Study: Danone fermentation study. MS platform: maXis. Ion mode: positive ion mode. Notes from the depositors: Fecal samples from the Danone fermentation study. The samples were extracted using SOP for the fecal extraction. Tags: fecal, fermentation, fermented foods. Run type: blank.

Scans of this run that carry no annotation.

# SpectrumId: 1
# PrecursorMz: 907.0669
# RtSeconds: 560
158.9672|3
226.9521|16
430.9201|3
872.5752|30
873.0785|24
873.5826|12
874.0923|8
874.5862|3
880.2845|5
880.5960|5
880.6368|3
902.6221|46
902.9847|3
903.0181|4
903.1284|100
903.6277|57
904.1315|35
904.6341|17

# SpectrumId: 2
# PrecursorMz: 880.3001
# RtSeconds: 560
200.9468|33
216.9202|35
217.1038|27
226.9532|100
404.9092|31
540.8793|33
554.8885|47
699.4579|30
807.6345|34
822.5843|29
836.5460|30
843.5505|59
844.0609|41
844.5661|51
853.5880|30
853.9620|28
876.7245|30
877.6728|29

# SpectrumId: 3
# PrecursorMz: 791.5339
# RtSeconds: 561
184.8868|14
216.9221|41
226.9543|39
252.8778|21
284.8151|12
383.3182|14
488.8670|20
557.7653|13
756.9962|23
757.9929|17
764.8563|25
765.5396|13
768.5359|13
787.5480|14
788.1854|15
788.5513|18
789.0584|19
791.5388|100

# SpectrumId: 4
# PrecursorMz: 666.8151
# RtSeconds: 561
90.9789|18
100.0507|17
158.9640|38
226.9504|100
235.1616|13
294.9233|12
294.9461|12
297.0001|12
311.3019|14
362.9237|69
395.0139|15
430.9130|24
610.0727|15
644.1078|14
663.4166|13
663.4668|21
663.5446|17
663.6152|15

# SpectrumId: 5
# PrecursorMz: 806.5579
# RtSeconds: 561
184.8912|15
216.9260|14
226.9492|57
362.9237|15
430.9151|13
431.9133|8
435.0750|8
498.8925|14
759.5162|8
765.1556|9
770.3568|9
778.5132|9
782.8541|11
797.1637|8
802.8853|10
804.1110|9
804.6877|10
806.5626|100

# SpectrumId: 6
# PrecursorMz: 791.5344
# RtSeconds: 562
158.9600|9
184.8882|6
216.9226|9
226.9494|7
406.9908|6
488.7731|6
556.8489|6
747.4932|7
756.4986|7
757.0031|6
764.8572|12
771.0084|6
787.5255|6
788.5526|6
788.8698|9
789.0749|10
789.6204|6
791.5320|100

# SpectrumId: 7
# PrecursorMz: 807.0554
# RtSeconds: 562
87.0461|8
150.1301|10
158.9644|15
162.9995|7
226.9515|46
227.9537|13
301.2102|9
338.1066|10
352.8937|9
588.5744|9
669.3582|8
783.2036|11
803.6609|10
804.5739|10
805.0693|8
805.4426|9
805.5180|21
807.0558|100

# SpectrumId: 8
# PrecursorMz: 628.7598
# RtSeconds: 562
117.0900|17
139.0773|11
158.9665|19
218.9250|14
226.9502|73
230.9848|12
294.9431|28
300.2155|12
338.1089|12
362.2377|11
585.4238|13
609.4213|18
609.4530|15
610.0941|24
610.4263|16
625.5455|13
626.4142|17
628.7648|100

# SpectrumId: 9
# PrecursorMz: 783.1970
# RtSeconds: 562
124.0874|61
184.8943|31
226.9456|100
273.1908|50
447.2798|33
447.9010|39
488.8722|34
523.3665|35
764.1937|93
764.5114|63
764.8705|63
765.1503|41
768.1789|38
777.7797|41
779.5216|74
780.5177|79
781.2126|50
781.6875|58

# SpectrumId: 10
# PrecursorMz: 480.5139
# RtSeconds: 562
107.9675|38
158.9618|9
175.0320|16
184.9744|10
216.9265|6
217.0820|9
226.9492|35
228.2343|7
243.9419|19
271.0150|7
324.1375|11
344.9047|8
372.8757|7
391.0365|7
412.9634|7
465.3819|7
478.4169|10
480.5096|100

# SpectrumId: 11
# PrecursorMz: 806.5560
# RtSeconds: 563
158.9625|8
184.8832|7
226.9507|26
362.9261|7
389.2570|5
430.9066|9
498.9005|14
526.2452|5
737.5065|5
764.5134|8
782.8597|10
783.2028|13
783.5233|6
783.8635|7
802.8653|8
802.8962|10
804.5848|9
806.5586|100

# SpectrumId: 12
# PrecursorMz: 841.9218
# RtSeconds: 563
158.9613|10
200.1220|4
226.9501|13
430.9097|5
525.3661|3
566.8829|6
679.4597|3
738.2413|3
756.4957|5
783.8774|5
790.4037|4
807.0530|7
820.5183|4
821.0637|4
837.5650|4
839.9311|4
840.2618|15
841.9133|100

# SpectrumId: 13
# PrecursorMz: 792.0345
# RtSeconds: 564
158.9630|4
206.1359|4
226.9534|12
311.2902|7
352.7992|4
486.9591|4
619.4043|4
747.4924|4
756.4938|4
765.5285|6
768.5380|5
769.0277|10
769.5347|6
788.5566|4
788.9087|3
789.0677|9
789.5569|11
792.0363|100

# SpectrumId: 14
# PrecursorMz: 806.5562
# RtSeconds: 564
135.0703|3
158.9639|5
216.9232|8
226.9534|22
337.0998|4
362.9281|8
430.9061|7
459.2712|3
498.8997|5
729.4557|3
770.5089|3
782.8784|3
783.1841|3
783.5537|4
804.1412|3
804.5450|3
804.6523|5
806.5554|100

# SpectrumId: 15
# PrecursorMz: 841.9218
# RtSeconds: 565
99.0816|3
158.9669|4
226.9505|14
540.8865|2
783.1769|2
783.8632|6
784.5434|4
793.4997|3
806.4681|2
806.5639|5
807.8207|3
822.5392|3
838.1108|3
839.6968|2
839.8536|2
839.9331|5
840.2696|5
841.9163|100

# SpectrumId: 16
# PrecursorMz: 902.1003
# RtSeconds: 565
226.9503|13
362.9239|4
842.5466|6
872.5789|4
878.6011|11
879.0962|11
879.5989|11
880.2846|8
880.6107|6
880.9360|4
898.9472|5
899.1193|8
899.2714|4
899.6223|11
899.7311|4
899.9500|6
900.1259|9
902.1021|100

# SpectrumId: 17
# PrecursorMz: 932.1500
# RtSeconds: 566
158.9661|6
226.9492|22
265.9628|4
294.9318|5
430.9161|5
446.7109|4
624.8450|6
844.5586|4
894.5837|5
901.5982|34
902.1003|22
902.5945|4
903.1249|6
929.1849|8
929.6597|10
929.9885|5
930.6240|15
932.1451|100

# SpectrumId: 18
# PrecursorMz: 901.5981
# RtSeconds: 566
87.0445|3
226.9515|5
362.9288|3
430.9097|2
566.8815|2
842.2523|3
842.9347|2
872.5782|2
878.6002|10
879.1016|5
880.2838|3
880.6162|5
897.9622|2
899.1216|13
899.2848|2
899.6276|9
899.9428|2
901.6001|100

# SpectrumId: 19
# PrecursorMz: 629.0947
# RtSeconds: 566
81.0318|2
90.9770|2
158.9641|14
184.8883|2
186.1299|3
226.9521|20
244.1683|3
294.9360|3
313.2000|2
336.9215|3
337.1057|2
371.2408|2
609.0677|2
626.9216|2
627.3669|2
627.4831|2
627.5778|3
629.0956|100

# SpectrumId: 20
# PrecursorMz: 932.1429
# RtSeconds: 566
158.9637|6
216.9210|4
226.9505|19
362.9304|3
420.8908|4
430.9079|3
448.8478|3
624.8434|3
879.6058|4
880.6102|3
901.5993|12
902.1050|16
902.6018|15
929.1461|3
929.1839|3
929.6724|3
930.6271|15
932.1475|100

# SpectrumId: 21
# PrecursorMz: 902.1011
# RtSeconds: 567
87.0441|2
226.9499|4
430.9117|1
841.9113|2
842.2700|1
849.5861|2
878.5959|6
879.0959|9
879.6037|4
880.0938|2
880.6185|3
898.9426|4
899.1106|6
899.2728|2
899.6196|11
899.9410|2
900.1240|5
902.1008|100

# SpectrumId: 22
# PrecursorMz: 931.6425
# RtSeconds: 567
115.0764|4
158.9626|7
175.1275|3
184.8904|5
226.9503|12
352.7977|3
699.9902|3
880.6096|3
901.5960|19
902.0999|13
902.6062|7
903.1260|4
926.4630|3
928.1604|3
929.1819|4
929.6639|5
929.7528|4
931.6461|100

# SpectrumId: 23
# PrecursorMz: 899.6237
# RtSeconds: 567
87.0434|13
203.1298|12
226.9493|39
362.9248|11
430.9247|14
841.9106|47
842.2457|15
842.9229|14
850.0878|14
878.5978|75
879.0971|97
879.6064|55
880.0930|22
880.6083|29
881.2878|12
895.6160|10
895.7050|34
899.6216|100

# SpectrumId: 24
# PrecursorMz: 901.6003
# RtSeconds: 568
87.0443|3
226.9497|3
362.9217|1
430.9124|2
498.9042|1
566.8893|1
878.5999|7
879.1047|5
879.5914|3
880.0970|1
880.6075|2
880.9470|1
881.2653|1
898.9509|2
899.1212|8
899.6242|8
899.9545|1
901.6035|100

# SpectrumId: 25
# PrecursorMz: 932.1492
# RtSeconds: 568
117.0901|3
158.9687|3
226.9511|7
320.8643|2
352.9005|3
692.8442|2
878.5975|4
901.6044|15
902.1003|16
902.6161|7
903.1123|5
903.5974|2
929.1656|4
929.6750|6
929.7522|2
930.1779|4
930.6362|15
932.1519|100

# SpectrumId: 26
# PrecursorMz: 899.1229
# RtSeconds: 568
87.0431|18
226.9499|22
841.5784|16
841.9124|21
842.2762|21
855.5906|12
856.0949|12
878.5974|73
879.0977|84
879.5984|36
880.1057|24
880.6135|14
880.9368|21
894.7002|17
895.1047|14
895.7021|59
896.7151|29
899.1233|100

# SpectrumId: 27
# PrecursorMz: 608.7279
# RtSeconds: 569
81.0328|9
158.9635|9
200.9488|8
216.9244|7
226.9582|8
229.1382|6
280.1002|5
296.1940|7
404.9072|5
427.3775|4
474.9427|6
540.9030|6
543.2305|5
551.0107|4
605.3909|13
605.4252|12
606.3997|11
608.7344|100

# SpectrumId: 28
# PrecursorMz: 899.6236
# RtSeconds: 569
81.0321|16
87.0436|47
226.9513|36
430.9146|25
841.5748|16
841.9182|23
842.2532|25
842.5911|22
849.5835|21
850.0728|18
878.6050|89
879.0959|100
879.6044|46
880.1063|27
880.6133|23
895.7040|35
896.6573|16
899.6162|92

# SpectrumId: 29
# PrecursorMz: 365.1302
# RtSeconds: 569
90.9751|11
158.9419|1
158.9643|6
162.9984|3
184.8851|3
193.0838|1
226.9527|14
230.9922|1
252.8735|1
279.0702|2
297.1794|1
299.0237|1
318.2631|1
321.1777|1
362.0199|1
362.2504|1
363.2537|3
365.1350|100

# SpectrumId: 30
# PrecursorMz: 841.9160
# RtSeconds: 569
216.9246|3
226.9541|14
362.9244|5
447.2958|4
505.3332|4
704.6116|5
782.8516|4
783.1932|4
807.0673|4
817.1836|3
820.5667|4
821.0654|3
838.9734|4
839.5197|3
839.6555|3
839.9269|5
840.2726|6
841.9195|100

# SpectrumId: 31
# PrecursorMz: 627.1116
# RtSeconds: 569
81.0301|59
90.9759|57
103.0788|30
117.0903|62
158.9570|46
186.1232|87
216.9235|35
226.9510|100
247.8120|35
294.9334|41
337.1056|54
352.8994|36
420.8812|44
488.7671|35
584.0455|30
620.0815|33
622.4308|33
625.3148|35

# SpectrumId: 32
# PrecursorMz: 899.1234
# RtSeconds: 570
87.0439|38
226.9511|53
362.9264|16
371.2404|13
430.9109|17
841.5831|16
841.9258|13
842.2599|19
849.5850|19
878.5990|61
879.0975|64
879.5941|42
880.1061|23
881.2836|17
894.6996|48
895.1106|16
895.7039|40
899.1178|100

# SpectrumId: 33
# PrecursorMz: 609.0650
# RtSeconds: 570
200.1243|11
200.9599|7
204.9848|6
226.9601|6
260.8219|5
272.9732|6
308.2981|5
337.1022|9
404.9119|5
437.8783|6
457.3151|6
589.3835|7
605.3990|10
606.3875|10
606.4697|5
607.4214|12
607.5231|67
609.0642|100

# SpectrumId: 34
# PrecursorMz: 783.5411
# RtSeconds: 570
87.0476|11
124.0892|6
157.1211|10
158.9628|10
162.9916|6
226.9483|24
362.9271|12
430.9085|7
626.8724|9
679.4473|7
762.4594|9
764.1674|10
764.5300|14
764.8663|14
780.5306|15
781.1722|11
781.6415|8
783.5364|100

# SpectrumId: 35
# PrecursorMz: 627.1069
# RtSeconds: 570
117.0893|59
158.9632|98
175.1368|65
186.1226|67
215.1435|38
216.9179|41
226.9531|100
273.1823|38
284.8125|83
352.9041|43
420.8784|51
421.9105|34
488.8735|46
583.1559|36
621.4125|49
624.6386|35
625.3602|43
625.3961|38

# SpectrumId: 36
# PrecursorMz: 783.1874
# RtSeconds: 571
158.9634|9
226.9510|30
233.1694|9
337.0976|7
591.3726|8
733.4904|7
763.5219|11
763.8576|9
764.5260|8
765.0747|6
767.8300|8
779.5062|9
780.5445|7
780.5939|8
780.7068|6
781.1867|7
781.5491|13
783.1894|100

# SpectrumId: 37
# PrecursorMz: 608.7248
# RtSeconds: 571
87.0483|51
115.0737|45
132.9865|83
184.8904|88
200.9532|100
218.9236|44
226.9483|96
265.9617|39
280.2753|40
336.9473|45
337.1046|55
404.9093|45
458.2414|39
539.8362|39
543.3996|42
588.3542|58
605.3780|56
605.4288|61

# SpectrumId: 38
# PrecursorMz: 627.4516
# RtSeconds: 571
90.9782|23
117.0897|29
158.9628|38
175.9524|18
186.1032|16
186.1243|35
226.9538|100
235.1649|23
303.2173|16
303.8179|16
320.8722|19
353.8058|16
395.2779|16
420.7898|21
593.8239|21
596.3334|18
608.7388|28
625.4108|29

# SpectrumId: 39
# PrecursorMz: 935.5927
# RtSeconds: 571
226.9526|15
362.9248|5
880.6277|3
880.9598|5
901.5943|15
902.0999|24
902.6057|8
903.1053|6
923.8551|2
931.1358|7
931.4446|3
931.5379|4
931.6457|100
932.1471|100
932.5457|2
932.6448|57
933.1523|28
933.6649|9

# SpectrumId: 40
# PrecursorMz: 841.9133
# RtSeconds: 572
90.9777|2
117.0882|3
158.9625|4
226.9499|13
430.9094|4
566.8931|3
783.1973|3
783.5251|4
783.8773|3
821.0530|3
823.5561|2
838.5627|2
838.6803|2
839.5820|3
839.6552|4
839.9343|4
840.2749|7
841.9174|100

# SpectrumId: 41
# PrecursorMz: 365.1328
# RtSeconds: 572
90.9753|15
101.0718|4
149.0227|1
158.9637|11
160.0346|1
162.9969|1
184.8880|3
197.9691|1
225.9133|1
226.9515|25
227.9509|2
243.1015|3
252.8760|2
264.0593|1
320.8238|1
330.0510|1
363.2439|4
365.1336|100

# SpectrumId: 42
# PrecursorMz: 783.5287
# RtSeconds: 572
101.0712|6
216.9195|7
217.0830|6
226.9487|11
244.2762|6
687.9657|6
720.6353|6
761.3376|6
764.1924|6
764.5222|8
779.5186|10
779.7323|7
780.5162|9
780.7192|6
781.5268|14
781.8878|16
782.0173|7
783.5249|100

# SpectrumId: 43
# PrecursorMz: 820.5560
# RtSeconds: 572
132.9879|5
158.9677|9
216.9245|6
218.9190|9
226.9474|16
488.8620|5
518.0235|5
609.4113|7
686.9591|5
769.0206|6
786.0368|8
797.5621|11
797.8391|5
816.5656|8
817.3954|5
817.5302|7
818.0651|14
820.5557|100

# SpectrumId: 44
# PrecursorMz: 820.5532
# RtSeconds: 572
158.9636|12
226.9518|13
362.9282|6
447.9067|6
472.0587|7
488.8795|6
514.9667|5
763.5218|6
764.1819|10
764.5219|6
786.0312|8
797.5504|12
798.0427|11
802.5775|6
817.3613|6
818.0757|9
818.5773|11
820.5535|100

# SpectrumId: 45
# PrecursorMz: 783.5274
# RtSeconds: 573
117.0870|5
158.9672|6
200.1271|5
203.1256|5
226.9486|7
399.2395|4
733.4871|5
733.6243|5
764.1927|7
764.5269|5
767.5601|4
769.6710|5
779.5186|6
780.5189|11
781.1943|6
781.5363|8
781.8893|8
783.5345|100

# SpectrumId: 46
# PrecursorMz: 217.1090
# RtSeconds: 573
80.9476|100
90.9787|45
148.9864|11
151.0024|24

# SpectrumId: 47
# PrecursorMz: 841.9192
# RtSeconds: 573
158.9606|3
226.9515|11
362.9264|8
402.9418|4
430.9075|4
467.3071|5
554.3752|4
566.8989|3
737.5012|3
776.6665|3
782.8677|3
783.5206|3
795.5421|3
822.5723|3
836.9043|2
839.9250|9
840.2761|8
841.9192|100

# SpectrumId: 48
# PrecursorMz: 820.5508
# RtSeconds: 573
115.0749|4
216.9252|5
226.9521|15
371.2444|3
430.9223|3
447.9028|4
519.9163|3
764.8608|4
786.0004|5
797.5428|6
798.0779|3
816.5302|3
817.5414|3
817.6624|3
818.0833|6
818.5099|4
818.5661|10
820.5558|100

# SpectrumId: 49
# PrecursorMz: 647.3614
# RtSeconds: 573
81.0333|8
101.0687|5
140.1420|6
216.9211|12
218.9182|7
226.9496|20
267.1821|6
272.9769|5
337.1050|45
338.1104|7
342.8666|7
560.2883|5
611.4050|5
628.7684|13
629.0014|5
629.4178|10
645.5353|6
647.3668|100

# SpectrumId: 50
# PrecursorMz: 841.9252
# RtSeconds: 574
158.9605|4
162.9984|3
216.9202|3
226.9514|18
362.9258|5
447.2934|4
448.2944|3
467.3012|3
566.8767|3
634.8813|3
782.8461|3
783.1739|3
821.0529|3
838.6799|3
839.6799|4
839.9247|4
840.2644|8
841.9150|100

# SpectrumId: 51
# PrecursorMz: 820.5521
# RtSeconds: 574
158.9613|5
216.9225|4
226.9509|17
235.1604|4
362.9247|4
489.1640|3
515.8575|3
595.4078|4
768.5387|6
797.5599|5
797.9887|4
798.0502|4
802.8471|3
817.6520|4
817.7061|4
818.0728|5
818.5749|10
820.5542|100

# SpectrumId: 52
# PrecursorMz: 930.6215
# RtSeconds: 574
87.0428|4
200.9532|4
216.9180|6
226.9490|23
252.8848|4
352.8077|4
430.9114|4
556.8799|4
587.5489|4
881.2780|7
901.6214|5
907.6157|9
908.1262|6
908.6183|11
910.1299|4
928.1280|6
928.6335|12
930.6295|100

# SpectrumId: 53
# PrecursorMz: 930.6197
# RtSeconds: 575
158.9604|4
226.9498|18
329.1898|3
352.9021|4
362.9309|6
430.9131|4
844.5578|4
880.3196|3
880.6212|3
901.5893|3
902.6034|4
907.6180|11
908.1236|8
908.6232|10
928.1531|10
928.6336|8
928.7316|3
930.6220|100

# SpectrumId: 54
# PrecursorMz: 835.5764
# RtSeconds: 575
90.9765|7
158.9681|15
175.1359|10
226.9505|60
273.1836|8
294.9396|7
362.9257|16
380.7471|11
430.9080|17
438.2840|7
467.3073|11
525.3463|8
783.5463|7
783.8635|9
815.5788|11
832.6876|8
833.5958|9
835.5812|100

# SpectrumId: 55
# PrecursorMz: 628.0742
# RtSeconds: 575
84.0038|11
90.9773|10
132.9831|9
158.9642|14
200.9547|14
226.9540|61
320.8566|8
326.8800|8
352.8102|13
352.8936|11
420.7972|8
580.9937|8
609.8730|8
613.0742|12
619.2168|8
625.5500|11
626.4224|20
628.0800|100

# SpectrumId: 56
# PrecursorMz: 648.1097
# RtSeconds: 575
133.0876|9
175.9567|10
177.0881|9
226.9290|14
226.9520|15
297.2679|11
337.1087|61
338.1101|13
351.2243|9
420.7967|11
445.2361|13
611.4015|11
628.4155|13
628.7560|16
629.4234|17
645.5172|12
646.4256|47
648.1096|100

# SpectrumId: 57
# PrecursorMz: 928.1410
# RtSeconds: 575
87.0435|64
158.9617|16
216.9236|21
226.9515|34
329.1961|17
362.9187|24
420.8888|16
797.0394|16
879.0776|19
907.6172|100
908.1233|57
908.6264|28
909.1060|15
923.8459|17
924.0080|24
924.1019|20
924.5928|19
928.1361|35

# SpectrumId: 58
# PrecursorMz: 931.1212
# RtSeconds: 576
81.0316|2
226.9524|7
294.9416|2
362.9317|2
878.5830|2
879.6092|3
901.6039|3
907.6243|5
908.0571|2
908.1241|5
908.6255|3
909.1135|3
928.1483|8
928.5637|3
928.6530|12
929.1628|6
929.5450|2
931.1242|100

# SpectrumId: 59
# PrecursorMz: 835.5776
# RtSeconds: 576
99.0822|6
101.0955|9
158.9619|9
226.9495|40
244.1645|6
267.1747|5
362.9180|7
430.9129|11
438.2909|6
467.3157|7
496.3433|6
498.9078|7
612.4182|6
679.4615|7
782.8599|6
783.2065|7
833.5992|9
835.5814|100

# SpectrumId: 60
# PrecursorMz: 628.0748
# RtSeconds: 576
87.0458|9
90.9763|16
226.9523|42
264.1722|7
305.8748|8
311.2928|7
316.2084|7
337.1023|9
351.2269|8
438.3005|7
585.4000|8
612.7277|8
625.1098|9
625.3392|10
625.5702|7
625.9276|9
626.3174|7
628.0751|100

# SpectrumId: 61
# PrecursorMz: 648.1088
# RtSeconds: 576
81.0286|8
158.9641|9
195.1477|7
198.0906|6
217.0557|7
226.9477|7
337.1043|51
338.1217|7
374.9100|5
447.9242|6
480.0883|5
488.3568|5
628.0936|6
628.7535|13
628.9981|5
629.0776|5
646.4374|32
648.1083|100

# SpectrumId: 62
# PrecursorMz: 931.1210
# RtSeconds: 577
87.0429|4
184.8889|1
216.9205|1
226.9513|3
879.5864|1
880.9545|1
885.6141|1
902.5959|1
907.6165|5
908.1262|5
908.6227|4
909.1248|1
928.1501|5
928.3242|1
928.6459|10
928.9291|1
929.1552|5
931.1213|100

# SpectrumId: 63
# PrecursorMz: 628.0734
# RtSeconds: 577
90.9758|4
157.1007|4
158.9634|18
225.1474|5
226.8350|4
226.9500|25
227.9505|5
259.8587|4
284.8120|4
311.2986|5
348.2954|4
362.9237|4
488.8738|6
613.0665|6
624.7754|4
625.3849|5
625.9034|4
628.0797|100

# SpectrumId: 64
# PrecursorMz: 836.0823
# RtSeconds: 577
81.0317|10
117.0909|9
158.9600|6
226.9521|24
247.8284|7
294.9391|5
362.9236|6
430.9153|8
467.3164|5
467.8097|5
525.8563|7
554.3833|5
704.6152|10
733.5293|5
783.1960|12
833.6187|8
834.5728|5
836.0793|100

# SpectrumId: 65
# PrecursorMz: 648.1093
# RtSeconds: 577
107.9662|6
117.0910|7
184.8857|7
213.1095|5
226.9509|13
243.9381|6
306.9341|6
310.9323|5
337.1049|31
338.1165|12
375.0366|5
520.6343|5
622.2910|5
628.4023|6
632.4157|5
643.5704|6
646.4318|20
648.1085|100

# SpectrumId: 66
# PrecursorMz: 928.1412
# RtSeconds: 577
87.0450|26
158.9650|19
226.9502|45
280.9842|11
319.2108|14
352.8803|19
661.4636|11
708.4742|11
844.0771|20
878.5938|19
879.0976|17
879.5870|18
907.6207|100
908.1107|82
908.6224|47
909.1349|19
909.6342|16
924.5813|19

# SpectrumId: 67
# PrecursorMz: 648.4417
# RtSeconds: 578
81.0301|3
117.0906|4
158.9619|3
216.9195|2
226.9494|7
311.9284|3
337.1076|30
338.1052|3
379.9209|2
467.3180|3
612.4142|2
628.0728|5
628.4167|7
628.7565|7
643.2490|2
646.4294|6
646.9296|5
648.4434|100

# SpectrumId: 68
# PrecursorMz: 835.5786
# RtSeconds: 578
87.0454|7
157.1257|8
158.9615|7
226.9503|32
362.9236|18
409.7716|9
430.9128|15
467.3114|7
525.3536|10
566.8956|7
583.3924|10
612.4145|11
634.8688|6
641.4432|6
704.6208|10
783.8791|6
833.6171|7
835.5801|100

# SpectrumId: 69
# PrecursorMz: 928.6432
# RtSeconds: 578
81.0315|10
87.0453|21
158.9634|17
203.1266|11
216.9214|9
226.9475|20
294.9359|9
765.4905|8
878.5950|17
880.9379|9
907.6151|82
908.1146|100
908.6064|37
909.6185|10
924.2769|9
925.7386|9
926.6885|10
928.6472|55

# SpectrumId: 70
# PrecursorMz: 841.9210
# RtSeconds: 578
158.9629|6
226.9505|19
362.9210|3
430.9132|2
431.9151|3
451.0990|3
566.8860|3
641.4476|3
704.6140|5
705.6153|4
783.8712|3
807.0530|3
808.3113|3
838.0887|3
838.5810|4
839.9232|3
840.2712|7
841.9192|100

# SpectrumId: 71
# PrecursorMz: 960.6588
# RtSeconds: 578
226.9506|17
352.8913|6
634.8824|6
907.6124|6
908.1140|6
925.1836|6
930.6161|57
931.1217|30
931.6185|22
932.1254|10
957.3209|6
957.6813|14
957.7698|6
958.1824|8
958.3325|6
958.6926|7
958.7616|8
960.6623|100

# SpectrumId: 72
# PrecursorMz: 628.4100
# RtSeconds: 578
87.0428|4
90.9743|4
115.0761|2
158.9622|5
184.8934|2
200.1230|2
226.9483|11
261.1708|3
262.2585|3
287.1855|4
420.8803|3
431.9191|2
490.9713|3
597.3873|3
621.4491|2
625.4045|3
626.7762|3
628.4124|100

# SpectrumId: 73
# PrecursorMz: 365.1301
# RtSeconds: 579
90.9779|11
158.9640|13
161.9234|1
162.9975|2
184.8950|2
192.0720|1
226.9501|21
227.9089|1
227.9555|1
229.0061|1
243.0988|2
252.8756|1
298.9875|1
302.8614|1
349.3148|1
363.2494|2
363.2970|1
365.1352|100

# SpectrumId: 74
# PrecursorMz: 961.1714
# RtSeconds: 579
216.9172|9
226.9525|14
403.2616|13
664.8373|9
895.7213|8
930.5483|9
930.6219|60
931.1173|72
931.6235|36
932.0792|8
932.1370|19
957.1608|8
957.6863|10
958.0106|10
958.3134|12
958.6757|9
959.6484|48
961.1686|100
